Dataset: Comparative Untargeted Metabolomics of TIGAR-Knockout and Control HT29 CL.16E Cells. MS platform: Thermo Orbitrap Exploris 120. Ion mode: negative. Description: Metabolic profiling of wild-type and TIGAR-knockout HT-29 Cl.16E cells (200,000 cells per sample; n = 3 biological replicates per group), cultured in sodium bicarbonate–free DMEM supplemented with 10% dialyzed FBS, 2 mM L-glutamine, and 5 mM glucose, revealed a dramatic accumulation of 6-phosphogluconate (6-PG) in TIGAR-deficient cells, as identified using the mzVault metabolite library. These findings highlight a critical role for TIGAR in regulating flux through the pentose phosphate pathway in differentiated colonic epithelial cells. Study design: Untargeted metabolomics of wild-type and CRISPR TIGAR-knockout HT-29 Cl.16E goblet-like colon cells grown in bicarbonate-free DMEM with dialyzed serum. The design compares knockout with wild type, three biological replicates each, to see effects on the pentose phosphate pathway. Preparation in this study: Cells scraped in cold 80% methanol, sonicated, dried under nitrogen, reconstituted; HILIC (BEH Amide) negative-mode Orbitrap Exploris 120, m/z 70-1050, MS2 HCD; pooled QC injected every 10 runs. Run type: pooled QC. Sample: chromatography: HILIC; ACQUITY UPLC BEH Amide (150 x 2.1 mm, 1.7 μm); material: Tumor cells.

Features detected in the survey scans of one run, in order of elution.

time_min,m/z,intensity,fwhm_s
3.70,491.170,1.0e6,2
3.70,82.030,6.6e5,4
3.70,365.031,6.4e5,2
3.70,316.981,6.2e5,2
3.70,275.062,4.8e5,4
3.70,168.981,1.7e6,1
3.70,232.925,6.1e5,4
3.70,201.071,5.4e5,4
3.70,155.046,4.7e5,5
3.71,305.056,2.0e6,9
3.71,132.030,1.9e6,2
3.71,242.078,1.1e6,8
3.71,88.040,1.1e6,6
3.71,136.892,7.7e5,7
3.71,296.125,6.6e5,3
3.71,165.067,6.2e5,10
3.71,102.020,6.1e5,2
3.71,322.141,6.0e5,9
3.71,113.024,5.5e5,5
3.71,103.999,5.4e5,6
3.71,276.029,4.9e5,8
3.71,119.976,4.7e5,4
3.71,155.012,4.0e5,4
3.71,212.068,1.8e6,6
3.71,195.051,8.5e5,6
3.71,138.020,5.3e5,7
3.71,309.042,4.5e5,4
3.71,283.051,4.2e5,4
3.72,304.072,2.2e6,2
3.72,112.052,1.3e6,109
3.72,226.084,1.0e6,3
3.72,252.018,9.5e5,2
3.72,287.045,9.2e5,1
3.72,537.085,2.1e6,3
3.72,355.162,2.1e6,2
3.72,384.971,7.0e5,18
3.72,352.056,5.1e5,5
3.72,155.028,5.0e5,6
3.72,225.064,4.2e5,4
3.73,134.895,2.3e6,7
3.73,325.038,2.1e6,3
3.73,256.040,2.0e6,4
3.73,115.010,5.0e5,5
3.73,171.041,4.5e5,3
3.74,154.966,3.2e6,2
3.74,162.042,2.7e6,3
3.74,149.046,2.2e6,2
3.74,111.020,1.8e6,1
3.74,96.960,8.4e5,4
3.74,244.094,8.3e5,2
3.74,510.083,6.7e5,2
3.74,347.019,6.2e5,3
3.74,172.025,6.0e5,3
3.74,130.015,5.6e5,3
3.74,127.051,4.8e5,3
3.74,149.036,2.0e6,4
3.74,113.036,1.9e6,4
3.74,579.130,1.5e6,2
3.74,153.067,1.2e6,3
3.74,93.021,1.1e6,7
3.74,137.072,8.4e5,3
3.74,168.993,8.0e5,2
3.74,162.067,6.5e5,3
3.74,601.112,4.3e5,2
3.74,97.041,4.1e5,6
3.74,640.074,3.9e5,3
3.75,328.023,2.5e6,2
3.75,152.516,1.6e6,2
3.75,580.112,1.1e6,2
3.75,221.067,8.8e5,2
3.75,209.057,8.8e5,4
3.75,112.006,8.2e5,2
3.75,279.029,7.3e5,2
3.75,327.035,7.1e5,4
3.75,256.236,7.1e5,28
3.75,181.062,6.7e5,4
3.75,137.035,6.3e5,8
3.75,461.080,5.7e5,4
3.75,618.090,5.6e5,2
3.75,139.051,4.8e5,5
3.75,388.986,4.6e5,3
3.75,314.136,4.4e5,3
3.75,125.036,2.3e6,3
3.75,601.328,2.0e6,3
3.75,243.062,1.0e6,4
3.75,143.046,9.1e5,4
3.75,326.022,6.9e5,3
3.75,246.050,5.9e5,3
3.75,318.131,5.9e5,2
3.75,206.057,4.8e5,3
3.75,114.020,4.4e5,2
3.76,72.009,3.2e6,3
3.76,258.110,1.2e6,2
3.76,518.082,7.2e5,3
3.76,312.030,6.0e5,18
3.76,96.977,5.2e5,6
3.76,538.068,4.7e5,2
3.76,257.540,4.2e5,2
3.76,250.039,4.0e5,2
3.77,193.986,1.9e6,3
3.77,173.057,8.6e5,2
3.77,256.059,4.9e5,2
3.77,135.030,3.3e6,3
3.77,136.965,1.6e6,3
3.77,249.019,5.2e5,5
3.78,334.035,1.1e6,3
3.78,187.072,9.5e5,3
3.78,332.046,8.4e5,19
3.78,97.004,4.7e5,3
3.78,114.031,4.5e5,2
3.79,157.037,2.2e6,3
3.79,329.056,4.7e5,3
3.79,405.054,4.0e5,2
3.79,252.063,6.4e5,4
3.79,250.072,4.7e5,4
3.79,232.925,4.6e5,5
3.80,223.040,5.3e5,2
3.80,160.062,4.8e5,3
3.80,114.056,4.5e5,7
3.80,142.051,4.1e5,3
3.80,112.961,2.2e6,20
3.80,185.057,1.8e6,2
3.80,183.066,4.2e5,6
3.80,141.067,4.0e5,3
3.81,239.962,9.0e5,2
3.81,93.020,7.5e5,2
3.81,136.007,4.5e5,2
3.81,79.957,4.1e5,3
3.81,120.032,1.5e6,2
3.81,298.070,8.4e5,5
3.81,96.977,5.4e5,3
3.81,262.093,4.5e5,3
3.82,171.066,3.1e6,2
3.82,127.076,1.2e6,2
3.82,215.104,5.0e5,4
3.83,515.102,2.6e6,1
3.83,88.040,2.3e6,1
3.83,152.996,1.3e6,2
3.83,116.035,1.0e6,2
3.83,190.037,4.4e5,9
3.83,488.092,3.9e5,2
3.83,153.008,9.0e5,4
3.83,242.043,8.0e5,3
3.84,329.006,8.6e5,4
3.84,245.024,4.7e5,2
3.85,540.084,2.1e6,3
3.85,136.965,5.0e5,4
3.86,183.967,1.9e6,250
3.86,516.086,9.2e5,3
3.86,114.958,8.1e5,39
3.86,258.547,8.0e5,4
3.86,194.906,7.6e5,15
3.86,370.162,5.6e5,2
3.86,193.986,5.0e5,4
3.86,556.058,4.4e5,3
3.87,519.085,2.1e6,3
3.87,187.098,1.6e6,2
3.88,215.067,2.4e6,2
3.88,329.093,1.8e6,2
3.88,88.040,1.4e6,1
3.88,152.996,8.4e5,2
3.88,185.057,7.7e5,2
3.88,115.004,7.5e5,7
3.89,120.031,1.4e6,1
3.89,93.020,9.1e5,1
3.89,128.035,2.9e6,8
3.89,243.028,9.6e5,8
3.90,158.009,1.4e6,6
3.90,110.025,8.8e5,10
3.90,316.061,4.6e5,2
3.91,112.961,2.2e6,6
3.91,120.032,1.7e6,1
3.91,93.021,9.3e5,1
3.92,327.027,6.3e5,8
3.92,114.020,5.7e5,6
3.93,515.102,1.9e6,9
3.93,96.978,5.2e5,8
3.93,245.043,1.4e6,2
3.93,154.947,9.6e5,14
3.93,114.936,5.6e5,4
3.94,224.093,4.5e5,17
3.94,228.028,2.0e6,2
3.95,305.068,7.2e5,13
3.96,345.059,5.5e5,6
3.96,73.029,4.8e5,4
3.96,84.045,4.4e5,9
3.96,289.061,8.3e5,2
3.97,292.061,1.9e6,5
3.97,116.929,8.0e5,12
3.97,172.958,7.7e5,14
3.97,507.086,7.1e5,4
3.97,196.994,4.9e5,22
3.97,155.083,4.3e5,12
3.97,120.032,1.6e6,2
3.97,239.059,1.2e6,3
3.97,305.027,6.2e5,10
3.98,259.039,2.2e6,16
3.98,267.073,1.1e6,2
3.98,96.978,5.4e5,2
3.99,332.092,7.4e5,3
3.99,288.038,5.9e5,9
3.99,331.022,4.4e5,5
3.99,334.035,4.7e5,4
3.99,242.043,4.4e5,2
3.99,543.084,3.9e5,2
4.00,149.046,1.1e6,2
4.00,116.929,9.0e5,2
4.00,147.045,1.8e6,8
4.00,300.067,1.5e6,2
4.00,183.077,1.2e6,8
4.00,93.021,9.7e5,3
4.00,256.155,8.2e5,3
4.00,160.007,6.4e5,11
4.00,114.936,5.6e5,9
4.01,260.048,6.5e5,9
4.02,417.075,1.2e6,5
4.02,125.006,6.6e5,1
4.02,273.073,6.5e5,6
4.02,96.978,4.9e5,2
4.02,418.000,4.6e5,2
4.02,131.035,5.0e5,3
4.03,241.012,1.3e6,3
4.03,154.051,9.0e5,8
4.03,273.062,5.7e5,13
4.04,381.108,3.3e6,2
4.04,120.032,1.9e6,2
4.04,93.021,8.7e5,2
4.04,250.026,6.7e5,4
4.04,184.062,4.2e5,5
4.05,771.063,1.2e6,5
4.05,95.980,9.2e5,43
4.05,896.078,8.1e5,5
4.05,999.109,2.9e6,3
4.05,521.033,1.8e6,6
4.05,396.018,8.6e5,5
4.05,273.000,5.4e5,7
4.05,773.060,4.2e5,5
4.06,125.007,1.7e6,4
4.06,251.018,1.4e6,4
4.06,936.602,5.5e5,3
4.06,1021.091,4.1e5,5
4.06,112.006,4.0e5,6
4.06,537.007,3.9e5,6
4.07,122.976,5.8e5,6
4.07,646.048,9.7e5,5
4.07,286.978,8.7e5,7
4.07,389.102,7.9e5,5
4.07,290.045,7.7e5,4
4.07,523.030,4.0e5,6
4.08,96.977,6.2e5,2
4.08,120.032,1.6e6,1
4.08,342.024,4.0e5,3
4.08,135.042,4.0e5,2
4.09,125.004,1.2e6,3
4.09,434.097,8.9e5,5
4.09,119.976,6.9e5,6
4.09,291.029,4.2e5,5
4.09,173.082,3.9e5,2
4.10,414.075,7.1e5,5
4.10,646.116,6.5e5,7
4.10,494.185,4.9e5,3
4.10,523.099,4.4e5,4
4.10,262.093,3.2e6,4
4.10,212.068,1.3e6,4
4.10,134.895,1.3e6,2
4.10,164.000,5.5e5,7
4.10,543.015,5.0e5,2
4.10,96.978,4.8e5,4
4.11,418.000,4.6e5,2
4.11,460.143,5.9e5,8
4.11,487.142,5.8e5,8
4.12,325.089,2.8e6,8
4.12,163.025,8.4e5,6
4.13,101.061,3.0e6,1
4.13,231.028,1.3e6,4
4.13,316.097,1.2e6,3
4.13,515.680,6.8e5,3
4.14,112.961,2.3e6,33
4.14,146.046,7.7e5,3
4.14,129.019,6.2e5,4
4.14,316.061,4.9e5,3
4.14,514.673,1.1e6,4
4.14,240.018,1.0e6,2
4.14,93.021,7.3e5,1
4.14,242.078,6.3e5,4
4.14,200.056,4.6e5,2
4.14,182.954,4.0e5,22
4.15,202.036,4.4e5,8
4.15,380.131,4.4e5,2
4.16,296.074,1.3e6,3
4.16,96.978,5.8e5,3
4.16,517.118,4.0e5,4
4.16,479.128,2.5e6,2
4.17,120.032,1.5e6,1
4.17,360.086,1.0e6,3
4.17,93.021,9.8e5,1
4.17,392.039,8.3e5,2
4.17,152.996,6.0e5,3
4.17,115.051,5.8e5,3
4.17,302.045,3.3e6,4
4.17,290.045,2.6e6,3
4.17,303.029,2.3e6,5
4.17,252.063,1.5e6,3
4.17,286.050,1.2e6,3
4.17,226.083,1.1e6,3
4.17,353.146,1.0e6,14
4.17,270.073,9.4e5,3
4.17,125.036,6.7e5,4
4.17,260.071,6.1e5,3
4.17,1004.337,5.0e5,4
4.17,324.051,3.9e5,3
4.17,380.074,3.9e5,3
4.18,321.041,2.1e6,7
4.18,501.665,1.5e6,4
4.19,376.081,1.6e6,6
4.19,79.957,1.2e6,3
4.19,499.051,8.6e5,3
4.19,306.040,6.4e5,8
4.19,521.033,5.6e5,3
4.19,287.052,4.7e5,8
4.19,125.007,4.7e5,2
4.19,158.009,4.1e5,3
4.19,194.997,1.5e6,2
4.19,249.022,1.1e6,3
4.19,134.895,6.8e5,4
4.19,241.012,6.7e5,3
4.19,286.978,5.9e5,4
4.19,374.036,4.3e5,3
4.20,500.657,6.9e5,3
4.20,418.000,5.4e5,4
4.20,96.978,5.4e5,3
4.21,379.099,4.8e5,2
4.21,114.936,4.3e5,6
4.21,71.014,1.3e6,1
4.21,332.992,1.2e6,2
4.21,487.649,6.4e5,4
4.21,152.986,4.9e5,3
4.22,292.011,6.8e5,3
4.22,408.114,5.3e5,3
4.22,515.102,1.2e6,3
4.23,115.004,1.1e6,3
4.23,175.025,8.8e5,3
4.23,351.061,7.2e5,3
4.23,166.996,4.2e5,3
4.24,476.091,5.4e5,3
4.25,165.040,9.6e5,20
4.25,161.046,3.1e6,2
4.25,120.032,1.5e6,4
4.25,93.021,8.6e5,3
4.25,99.045,6.8e5,2
4.27,96.978,4.9e5,3
4.27,426.012,2.4e6,2
4.27,319.025,4.1e5,11
4.28,103.004,1.1e6,1
4.28,200.129,1.4e6,3
4.29,103.004,1.8e6,2
4.29,166.996,5.2e5,3
4.29,243.062,6.3e5,3
4.29,332.992,4.3e5,2
4.30,286.050,7.1e5,4
4.30,96.978,4.2e5,3
4.30,114.936,3.9e5,3
4.31,252.063,3.5e6,4
4.32,124.007,3.2e6,4
4.32,87.045,9.0e5,4
4.32,134.895,6.0e5,1
4.32,298.070,5.2e5,3
4.32,246.073,4.8e5,2
4.32,231.028,4.3e5,7
4.32,282.050,4.0e5,1
4.32,371.104,4.0e5,1
4.32,398.104,4.0e5,2
4.32,218.103,3.9e5,2
4.32,141.031,3.9e5,3
4.32,289.068,1.6e6,8
4.33,290.088,2.2e6,3
4.33,173.003,2.2e6,3
4.33,120.032,1.2e6,2
4.33,213.017,1.2e6,8
4.33,173.987,4.2e5,4
4.33,241.012,4.0e5,2
4.34,293.045,8.1e5,11
4.34,100.004,5.3e5,9
4.34,324.027,5.0e5,3
4.34,187.061,3.9e5,8
4.34,128.035,1.6e6,9
4.34,533.113,1.5e6,2
4.34,93.021,8.0e5,3
4.35,87.009,7.1e5,21
4.35,120.067,4.2e5,5
4.35,131.046,4.1e5,3
4.36,222.098,3.2e6,3
4.36,258.075,2.9e6,2
4.36,120.032,1.3e6,2
4.36,116.929,1.2e6,11
4.36,96.978,5.2e5,3
4.36,166.018,1.9e6,2
4.36,265.083,6.8e5,3
4.37,194.906,1.9e6,8
4.38,193.035,2.8e6,7
